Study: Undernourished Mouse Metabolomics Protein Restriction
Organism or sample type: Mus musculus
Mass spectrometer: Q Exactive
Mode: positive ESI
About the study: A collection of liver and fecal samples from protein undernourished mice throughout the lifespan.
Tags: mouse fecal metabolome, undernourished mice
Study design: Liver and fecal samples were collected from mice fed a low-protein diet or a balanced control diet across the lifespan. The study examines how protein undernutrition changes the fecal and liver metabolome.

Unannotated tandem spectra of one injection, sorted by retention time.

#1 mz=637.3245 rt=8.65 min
581.2605 (I=999);
57.0719 (I=571);
83.0517 (I=559);
337.0334 (I=517);
637.3263 (I=440);
147.1214 (I=411);
393.0978 (I=241);
525.1960 (I=207);
91.0571 (I=150);
239.0541 (I=125);
141.0742 (I=114);
469.1320 (I=95);
175.0210 (I=95);
151.0204 (I=93);
55.0563 (I=64);
227.0535 (I=61);
169.0813 (I=60);
69.0720 (I=57);
156.0870 (I=53);
119.0890 (I=52);
520.3102 (I=52);
167.0434 (I=43)

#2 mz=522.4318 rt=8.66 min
165.0961 (I=999);
459.3608 (I=699);
441.3493 (I=416);
205.1280 (I=110);
69.0722 (I=80);
81.0723 (I=79);
95.0884 (I=75);
413.3535 (I=67);
109.1048 (I=66);
191.1131 (I=66);
423.3382 (I=64);
163.1170 (I=61);
83.0880 (I=60);
177.0963 (I=53);
149.1006 (I=47);
55.0562 (I=46);
97.1044 (I=45);
395.3436 (I=42);
175.1169 (I=41);
199.1186 (I=39);
189.1334 (I=37);
121.1050 (I=36);
93.0725 (I=33);
107.0890 (I=30);
67.0563 (I=28);
203.1502 (I=27);
149.1377 (I=26);
105.0731 (I=26);
135.0845 (I=26);
187.1540 (I=25);
365.7738 (I=24);
289.2615 (I=23);
137.1006 (I=22);
57.0717 (I=22);
203.1129 (I=21);
119.0885 (I=21)

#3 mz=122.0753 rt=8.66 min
122.0751 (I=999);
104.0738 (I=855);
105.0733 (I=784);
56.0515 (I=306);
96.0791 (I=202);
58.8922 (I=177)

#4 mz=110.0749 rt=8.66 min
110.0747 (I=999);
87.0067 (I=286);
69.0469 (I=221);
68.0517 (I=50);
93.0476 (I=45);
78.0012 (I=40);
96.0123 (I=24);
83.0628 (I=23);
67.0315 (I=14);
54.0357 (I=11)

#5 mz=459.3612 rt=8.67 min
165.0961 (I=999);
441.3500 (I=204);
149.1008 (I=155);
69.0721 (I=149);
81.0724 (I=123);
205.1285 (I=116);
191.1127 (I=102);
95.0884 (I=101);
177.0965 (I=92);
55.0562 (I=89);
137.1005 (I=86);
459.3601 (I=84);
109.1046 (I=79);
83.0880 (I=71);
203.1130 (I=70);
163.1169 (I=63);
413.3582 (I=63);
93.0728 (I=61);
67.0565 (I=60);
97.1043 (I=56);
175.1172 (I=55);
107.0889 (I=51);
199.1175 (I=48);
121.1048 (I=48);
57.0719 (I=44);
119.0893 (I=41);
123.1205 (I=41);
135.1209 (I=41);
135.0844 (I=38);
395.3422 (I=37);
423.3368 (I=35);
189.1334 (I=34);
149.1370 (I=30);
219.1443 (I=29);
189.0967 (I=28);
203.1491 (I=27)

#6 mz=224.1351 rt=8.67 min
113.9672 (I=999);
159.9740 (I=703);
224.1347 (I=633);
141.9631 (I=616);
93.0727 (I=396);
97.9718 (I=267);
165.0596 (I=257);
56.9442 (I=208);
131.9783 (I=202);
155.9792 (I=202);
200.9784 (I=200);
72.9394 (I=188);
79.0567 (I=148);
177.9619 (I=128);
121.0689 (I=116);
91.0570 (I=102);
156.9873 (I=71);
114.9514 (I=66);
159.9513 (I=62);
58.0670 (I=55);
182.9904 (I=54);
73.0670 (I=49);
132.9627 (I=45);
118.9467 (I=45);
137.9687 (I=44);
119.0526 (I=39);
60.0828 (I=38);
74.9549 (I=38);
90.9503 (I=38);
95.0522 (I=37);
96.9406 (I=34);
102.9516 (I=33);
53.0404 (I=30);
130.9706 (I=27);
121.9462 (I=26);
57.0412 (I=22)

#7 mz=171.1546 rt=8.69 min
171.1544 (I=999);
72.0466 (I=894);
89.0737 (I=850);
83.0880 (I=303);
55.0561 (I=191);
100.1150 (I=119);
104.0837 (I=29);
85.9062 (I=26)

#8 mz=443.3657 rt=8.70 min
165.0960 (I=999);
81.0724 (I=326);
69.0720 (I=237);
95.0884 (I=234);
149.1004 (I=207);
109.1044 (I=202);
443.3640 (I=168);
55.0562 (I=161);
123.1208 (I=153);
67.0564 (I=123);
83.0880 (I=123);
163.1160 (I=119);
137.1006 (I=118);
57.0718 (I=104);
93.0725 (I=96);
121.1051 (I=89);
205.1292 (I=85);
135.1213 (I=84);
139.0793 (I=74);
97.1040 (I=73);
119.0886 (I=69);
107.0889 (I=55);
91.0573 (I=54);
105.8628 (I=49);
152.9037 (I=49);
55.0337 (I=45);
60.0236 (I=44)

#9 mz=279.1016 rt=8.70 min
279.1016 (I=999);
219.0637 (I=383);
201.0527 (I=333);
149.0281 (I=301);
124.0908 (I=97);
204.0502 (I=86);
108.0477 (I=65);
173.0569 (I=60);
91.0570 (I=53);
92.0522 (I=49);
105.0730 (I=44);
156.0159 (I=43);
121.0324 (I=24);
77.0406 (I=23);
234.1415 (I=22);
95.0517 (I=21);
57.0718 (I=20)

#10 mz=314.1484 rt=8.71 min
268.1049 (I=999);
212.1129 (I=130);
286.1160 (I=119);
184.1171 (I=99);
314.1483 (I=42);
62.0620 (I=26);
69.9023 (I=15);
167.0531 (I=15);
113.0190 (I=15);
57.0718 (I=14)

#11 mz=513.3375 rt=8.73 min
197.0870 (I=999);
107.0888 (I=240);
95.0885 (I=199);
81.0724 (I=192);
154.0674 (I=124);
105.0731 (I=114);
93.0726 (I=108);
151.0795 (I=108);
237.1187 (I=104);
109.1043 (I=93);
135.1210 (I=92);
263.1367 (I=82);
159.1216 (I=73);
121.1044 (I=64);
169.0910 (I=61);
187.1550 (I=55);
155.9761 (I=55);
55.0072 (I=55);
351.8293 (I=54);
69.0722 (I=54);
85.9535 (I=53);
55.0563 (I=52);
250.2192 (I=52);
85.9410 (I=44)

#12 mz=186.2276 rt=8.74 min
186.2274 (I=999);
130.1630 (I=170);
57.0719 (I=110);
74.0986 (I=56);
119.9787 (I=37);
118.9711 (I=24);
117.1399 (I=12);
133.1267 (I=12);
58.0699 (I=11);
60.0184 (I=11)

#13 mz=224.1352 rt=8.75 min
113.9672 (I=999);
224.1349 (I=567);
159.9741 (I=499);
141.9630 (I=418);
93.0728 (I=407);
97.9718 (I=304);
131.9783 (I=244);
165.0597 (I=229);
155.9795 (I=225);
56.9442 (I=220);
72.9394 (I=200);
200.9787 (I=200);
79.0566 (I=141);
177.9618 (I=118);
121.0684 (I=114);
91.0571 (I=104);
58.0671 (I=83);
156.9871 (I=68);
114.9518 (I=57);
137.9681 (I=52);
60.0827 (I=52);
182.9912 (I=47);
73.0670 (I=44);
102.9511 (I=42);
118.9466 (I=42);
96.9404 (I=41);
59.0510 (I=39);
84.9401 (I=35);
159.9520 (I=30);
221.1537 (I=27);
90.9503 (I=26);
95.0516 (I=25);
142.0862 (I=25);
119.0529 (I=25);
110.0763 (I=24);
74.9551 (I=23)

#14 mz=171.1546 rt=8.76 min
72.0466 (I=999);
171.1543 (I=930);
89.0737 (I=927);
113.1108 (I=436);
154.1388 (I=297);
83.0879 (I=252);
55.0562 (I=192);
111.0949 (I=184);
100.1152 (I=147);
85.0787 (I=143);
59.0625 (I=89);
72.0829 (I=74);
110.0748 (I=61);
60.0577 (I=56);
154.1019 (I=48);
70.0674 (I=48);
58.0673 (I=35)

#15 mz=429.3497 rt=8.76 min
165.0597 (I=999);
165.0962 (I=795);
149.1010 (I=322);
429.3453 (I=281);
81.0723 (I=223);
95.0884 (I=172);
109.1046 (I=155);
69.0720 (I=122);
97.1042 (I=100);
191.1122 (I=93);
177.0959 (I=90);
55.0563 (I=83);
123.1212 (I=78);
166.0993 (I=78);
67.0563 (I=69);
391.4608 (I=65);
107.8628 (I=53);
56.9564 (I=45)

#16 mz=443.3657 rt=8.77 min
165.0962 (I=999);
81.0724 (I=461);
69.0721 (I=434);
95.0883 (I=341);
109.1043 (I=305);
67.0564 (I=207);
83.0881 (I=179);
139.0795 (I=168);
55.0561 (I=160);
149.1008 (I=146);
443.3660 (I=141);
123.1203 (I=117);
121.1048 (I=110);
97.1044 (I=105);
119.0893 (I=100);
57.0718 (I=99);
107.0887 (I=99);
203.1123 (I=98);
105.0734 (I=97);
177.0969 (I=83);
151.0803 (I=74);
71.0876 (I=71);
137.0998 (I=70);
93.0729 (I=69);
114.9663 (I=68);
317.9883 (I=65);
79.0565 (I=60);
76.0999 (I=54)

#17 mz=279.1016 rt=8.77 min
279.1013 (I=999);
219.0636 (I=356);
201.0525 (I=286);
149.0279 (I=280);
204.0501 (I=140);
124.0908 (I=77);
91.0570 (I=69);
156.0164 (I=60);
173.0570 (I=46);
108.0480 (I=42);
92.0521 (I=41);
105.0731 (I=32);
191.0925 (I=26);
238.1189 (I=24);
117.0729 (I=24);
110.9776 (I=23);
67.0564 (I=22);
81.0720 (I=22);
63.0354 (I=20);
244.9004 (I=20);
84.1099 (I=19);
73.0628 (I=19)

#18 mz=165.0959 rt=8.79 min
165.0960 (I=999);
124.0909 (I=450);
122.0753 (I=345);
107.0637 (I=324);
137.1003 (I=294);
83.0629 (I=293);
148.0915 (I=169);
56.0515 (I=165);
123.0833 (I=163);
81.0473 (I=159);
83.0266 (I=154);
67.0563 (I=135);
123.0704 (I=130);
109.1044 (I=118);
95.0632 (I=104);
70.0673 (I=88);
97.0791 (I=85);
68.0516 (I=77);
123.0956 (I=74);
66.0360 (I=65);
119.0890 (I=62);
111.0823 (I=60);
124.0547 (I=54);
81.0723 (I=53);
109.0788 (I=48);
82.0676 (I=44);
125.0987 (I=41);
111.0952 (I=39);
59.0624 (I=38);
55.0309 (I=37);
120.0603 (I=36);
110.0751 (I=34);
108.0842 (I=32);
54.0360 (I=31);
98.9932 (I=31)

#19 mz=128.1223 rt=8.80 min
70.0674 (I=999);
111.0952 (I=794);
85.0787 (I=194);
59.0625 (I=89);
128.1221 (I=29);
82.0677 (I=25);
58.0671 (I=22);
86.0626 (I=21);
68.0517 (I=20);
100.0788 (I=19);
60.0463 (I=17);
83.0630 (I=17);
53.0403 (I=13);
84.0836 (I=12);
56.0514 (I=12);
87.0948 (I=11);
107.8858 (I=11)

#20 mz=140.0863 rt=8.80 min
98.0743 (I=999);
140.0861 (I=604);
122.0751 (I=472);
58.0672 (I=309);
58.0308 (I=243);
99.0585 (I=204);
83.0630 (I=103);
70.0673 (I=81);
123.0954 (I=66);
97.0790 (I=65);
116.9757 (I=60);
99.0946 (I=50);
71.0625 (I=46);
55.0309 (I=43);
99.0776 (I=41);
69.0720 (I=40);
57.0467 (I=40);
82.0674 (I=37);
81.0472 (I=32);
72.0830 (I=30);
96.0837 (I=26);
108.0716 (I=26);
72.0466 (I=25);
98.0993 (I=22);
95.0635 (I=22);
59.0624 (I=21);
123.0590 (I=20);
56.0514 (I=19);
123.0784 (I=19);
57.9367 (I=17);
111.0945 (I=13);
112.0903 (I=13);
73.0785 (I=12);
101.1243 (I=12)

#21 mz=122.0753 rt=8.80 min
122.0751 (I=999);
56.0515 (I=838);
105.0730 (I=785);
104.0736 (I=580);
57.0355 (I=239);
73.9665 (I=209)

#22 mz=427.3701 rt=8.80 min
165.0961 (I=999);
69.0721 (I=353);
83.0880 (I=133);
427.3697 (I=114);
55.0562 (I=113);
149.1008 (I=101);
205.1286 (I=90);
81.0724 (I=88);
137.1005 (I=85);
163.1167 (I=70);
57.0719 (I=69);
191.1126 (I=69);
109.1046 (I=64);
177.0965 (I=60);
97.1042 (I=59);
95.0884 (I=57);
203.1127 (I=50);
67.0564 (I=49);
107.0888 (I=35);
175.1171 (I=31);
119.0891 (I=30);
71.0878 (I=29);
189.0963 (I=29);
121.1051 (I=28);
111.1204 (I=28);
135.0845 (I=25);
93.0728 (I=24);
219.1446 (I=23);
345.2901 (I=22);
187.1178 (I=20);
179.1118 (I=20);
231.1447 (I=18);
123.1208 (I=18);
135.1207 (I=17);
189.1335 (I=16);
133.1054 (I=16)

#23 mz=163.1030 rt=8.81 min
122.0751 (I=999);
163.1029 (I=599);
81.0472 (I=547);
82.0551 (I=533);
54.0358 (I=532);
123.0830 (I=446);
136.0912 (I=173);
140.0861 (I=120);
95.0632 (I=56);
97.0789 (I=31);
98.0743 (I=20);
146.0756 (I=15);
83.0632 (I=13);
120.0590 (I=12)

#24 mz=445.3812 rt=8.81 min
165.0961 (I=999);
69.0720 (I=341);
427.3696 (I=274);
149.1007 (I=217);
83.0881 (I=161);
205.1287 (I=140);
55.0562 (I=133);
81.0724 (I=100);
97.1042 (I=85);
57.0719 (I=85);
191.1126 (I=84);
203.1130 (I=84);
177.0963 (I=77);
137.1003 (I=77);
95.0884 (I=76);
163.1168 (I=74);
109.1046 (I=56);
111.1203 (I=49);
67.0563 (I=44);
71.0877 (I=44);
93.0727 (I=38);
231.1451 (I=34);
219.1446 (I=34);
107.0890 (I=34);
175.1171 (I=33);
203.1488 (I=30);
121.1047 (I=30);
345.2888 (I=26);
119.0893 (I=26);
135.0846 (I=24);
123.1207 (I=23);
399.3335 (I=22);
189.0969 (I=22);
187.1173 (I=21);
189.1332 (I=21);
135.1211 (I=20)

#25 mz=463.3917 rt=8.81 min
165.0961 (I=999);
69.0720 (I=378);
427.3694 (I=348);
83.0880 (I=139);
55.0562 (I=127);
205.1286 (I=115);
149.1006 (I=101);
81.0724 (I=89);
57.0719 (I=83);
191.1125 (I=73);
137.1003 (I=72);
177.0965 (I=70);
163.1169 (I=69);
97.1042 (I=66);
109.1045 (I=66);
95.0884 (I=64);
203.1129 (I=63);
71.0877 (I=49);
67.0564 (I=41);
107.0887 (I=32);
175.1171 (I=31);
189.0965 (I=27);
93.0726 (I=27);
345.2873 (I=26);
111.1203 (I=26);
119.0892 (I=25);
135.0843 (I=24);
231.1447 (I=23);
187.1175 (I=22);
123.1204 (I=20);
166.0994 (I=20);
219.1443 (I=20);
121.1048 (I=20);
203.1491 (I=18);
189.1332 (I=17);
105.0729 (I=16)

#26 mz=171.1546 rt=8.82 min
72.0466 (I=999);
171.1546 (I=932);
89.0736 (I=914);
83.0880 (I=255);
55.0563 (I=185);
100.1152 (I=145)

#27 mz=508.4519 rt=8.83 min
427.3699 (I=999);
165.0961 (I=959);
69.0721 (I=201);
83.0881 (I=95);
205.1284 (I=92);
149.1007 (I=79);
97.1042 (I=61);
57.0719 (I=59);
177.0960 (I=57);
55.0563 (I=56);
81.0723 (I=54);
163.1167 (I=51);
191.1123 (I=45);
137.1005 (I=42);
445.3805 (I=36);
95.0885 (I=35);
345.2885 (I=33);
71.0878 (I=33);
203.1128 (I=33);
109.1048 (I=30);
179.1122 (I=24);
111.1204 (I=23);
371.3041 (I=22);
107.0889 (I=22);
93.0725 (I=20);
123.1204 (I=20);
289.2236 (I=19);
201.1329 (I=19);
231.1441 (I=17);
203.1512 (I=16);
67.0564 (I=15);
317.2605 (I=14);
85.1036 (I=14);
369.1065 (I=14);
121.1046 (I=14);
319.7459 (I=13)

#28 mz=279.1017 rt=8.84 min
279.1017 (I=999);
219.0635 (I=343);
201.0530 (I=235);
149.0280 (I=213);
124.0908 (I=80);
204.0500 (I=75);
92.0523 (I=56);
156.0159 (I=54);
108.0475 (I=48);
117.0734 (I=44);
91.0571 (I=40);
234.1426 (I=30);
155.0904 (I=30);
106.0765 (I=29);
105.0729 (I=27);
173.0570 (I=26);
78.9835 (I=22)

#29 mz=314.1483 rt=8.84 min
268.1048 (I=999);
212.1135 (I=155);
286.1162 (I=114);
184.1169 (I=83);
247.1502 (I=19);
204.0876 (I=18);
304.2801 (I=18);
226.0925 (I=16);
177.0901 (I=16);
225.0031 (I=15);
294.8333 (I=15);
121.8563 (I=14);
50.9057 (I=12)

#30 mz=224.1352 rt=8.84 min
113.9673 (I=999);
141.9630 (I=542);
159.9742 (I=534);
224.1349 (I=453);
93.0728 (I=283);
97.9717 (I=282);
56.9442 (I=209);
131.9784 (I=202);
72.9394 (I=188);
155.9794 (I=170);
200.9788 (I=150);
165.0595 (I=118);
121.0686 (I=90);
91.0569 (I=75);
177.9622 (I=68);
114.9519 (I=57);
96.9404 (I=54);
102.9510 (I=52);
79.0567 (I=52);
156.9877 (I=47);
137.9683 (I=43);
58.0671 (I=41);
119.0529 (I=36);
159.9530 (I=36);
118.9460 (I=31);
153.9640 (I=30);
182.9898 (I=29);
55.9365 (I=29);
60.0827 (I=28);
130.9704 (I=28);
115.9828 (I=25);
90.9506 (I=25);
103.0574 (I=23);
65.0418 (I=18)

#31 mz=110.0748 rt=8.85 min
87.0067 (I=999);
110.0749 (I=340);
78.0012 (I=249);
75.9097 (I=62);
96.0124 (I=56)

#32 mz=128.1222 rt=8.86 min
111.0951 (I=999);
70.0673 (I=382);
85.0786 (I=258);
128.1221 (I=157);
59.0624 (I=62);
83.0631 (I=16);
58.0674 (I=14);
68.0518 (I=12);
94.0682 (I=10);
86.0627 (I=10)

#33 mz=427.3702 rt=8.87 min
165.0961 (I=999);
69.0721 (I=344);
427.3705 (I=133);
83.0881 (I=121);
205.1286 (I=95);
149.1007 (I=90);
137.1005 (I=90);
55.0562 (I=80);
163.1168 (I=67);
81.0724 (I=66);
95.0885 (I=63);
57.0719 (I=62);
97.1041 (I=61);
177.0965 (I=59);
191.1127 (I=59);
109.1046 (I=53);
203.1130 (I=50);
67.0564 (I=42);
111.1205 (I=32);
135.0843 (I=32);
219.1447 (I=29);
189.0968 (I=29);
71.0876 (I=29);
107.0887 (I=29);
175.1170 (I=27);
119.0895 (I=22);
93.0727 (I=21);
189.1333 (I=21);
231.1448 (I=19);
121.1048 (I=18);
345.2897 (I=17);
173.1016 (I=17);
203.1496 (I=17);
123.1206 (I=16);
201.1332 (I=16);
159.1218 (I=16)

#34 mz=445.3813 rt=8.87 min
165.0961 (I=999);
69.0721 (I=275);
427.3696 (I=268);
83.0881 (I=136);
205.1285 (I=123);
149.1007 (I=110);
55.0562 (I=97);
57.0719 (I=79);
81.0723 (I=78);
177.0965 (I=70);
203.1131 (I=69);
191.1124 (I=66);
97.1043 (I=65);
95.0884 (I=62);
163.1169 (I=58);
137.1005 (I=50);
111.1202 (I=47);
109.1047 (I=44);
231.1445 (I=35);
71.0877 (I=34);
67.0564 (I=32);
345.2900 (I=30);
189.0974 (I=30);
219.1448 (I=28);
175.1170 (I=27);
107.0888 (I=24);
93.0728 (I=24);
121.1049 (I=21);
371.3062 (I=19);
123.1205 (I=18);
135.1212 (I=18);
139.0797 (I=17);
217.1293 (I=17);
125.1364 (I=16);
399.3375 (I=16);
187.1174 (I=16)

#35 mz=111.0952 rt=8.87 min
111.0951 (I=999);
70.0673 (I=182);
93.0474 (I=21);
83.0629 (I=21);
88.0072 (I=17);
69.0469 (I=16);
97.0127 (I=15);
78.9592 (I=7);
50.9129 (I=6)

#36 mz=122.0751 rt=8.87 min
122.0751 (I=999);
81.0472 (I=423);
54.0358 (I=177);
95.0633 (I=101);
82.0549 (I=69);
105.0732 (I=30);
105.0481 (I=25);
104.0740 (I=22);
68.0517 (I=22);
64.0203 (I=21);
56.0514 (I=15);
82.0506 (I=12);
80.0517 (I=10);
70.0673 (I=8);
93.9233 (I=8);
57.0442 (I=6)

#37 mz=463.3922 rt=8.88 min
165.0960 (I=999);
427.3692 (I=457);
69.0721 (I=354);
55.0561 (I=150);
149.1006 (I=125);
83.0882 (I=117);
163.1170 (I=91);
95.0884 (I=90);
81.0724 (I=85);
205.1281 (I=81);
57.0719 (I=80);
191.1123 (I=67);
203.1124 (I=66);
109.1046 (I=64);
97.1041 (I=61);
137.1002 (I=59);
177.0965 (I=54);
71.0877 (I=45);
107.0889 (I=39);
67.0563 (I=39);
175.1168 (I=38);
111.1203 (I=36);
345.2890 (I=35);
135.0846 (I=33);
119.0895 (I=33);
93.0725 (I=33);
189.0969 (I=31);
219.1441 (I=29);
189.1329 (I=26);
159.1219 (I=24);
133.1050 (I=23);
203.1481 (I=23);
289.2263 (I=23);
151.0799 (I=20);
123.1209 (I=20);
121.1048 (I=19)

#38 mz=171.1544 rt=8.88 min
89.0736 (I=999);
72.0466 (I=992);
171.1542 (I=905);
83.0881 (I=307);
113.1109 (I=230);
55.0562 (I=230);
100.1151 (I=201);
111.0951 (I=136);
72.0828 (I=90);
154.1381 (I=85);
70.0673 (I=63);
59.0624 (I=55);
85.0785 (I=55);
110.0746 (I=47);
58.0670 (I=43);
130.1628 (I=41);
64.9599 (I=29)

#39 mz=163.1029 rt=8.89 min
122.0750 (I=999);
163.1026 (I=612);
123.0829 (I=460);
81.0472 (I=447);
54.0358 (I=416);
82.0550 (I=407);
136.0910 (I=174);
140.0865 (I=111);
95.0633 (I=50);
98.0738 (I=30);
106.0638 (I=22)

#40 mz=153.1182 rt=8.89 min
112.0904 (I=999);
153.1181 (I=833);
110.0747 (I=350);
70.0673 (I=334);
111.0950 (I=300);
95.0633 (I=248);
136.0911 (I=225);
85.0787 (I=181);
111.0829 (I=178);
71.0626 (I=113);
68.0516 (I=97);
126.1066 (I=86);
72.0830 (I=81);
109.0794 (I=64);
69.0468 (I=61);
89.0045 (I=44);
59.0623 (I=43);
84.0581 (I=43);
54.0357 (I=38);
83.0628 (I=34);
97.0790 (I=31);
94.0681 (I=24);
96.0584 (I=24);
58.0671 (I=20);
55.0561 (I=20);
97.0663 (I=18);
84.0833 (I=17);
125.0855 (I=16);
98.0825 (I=15);
59.9349 (I=12)
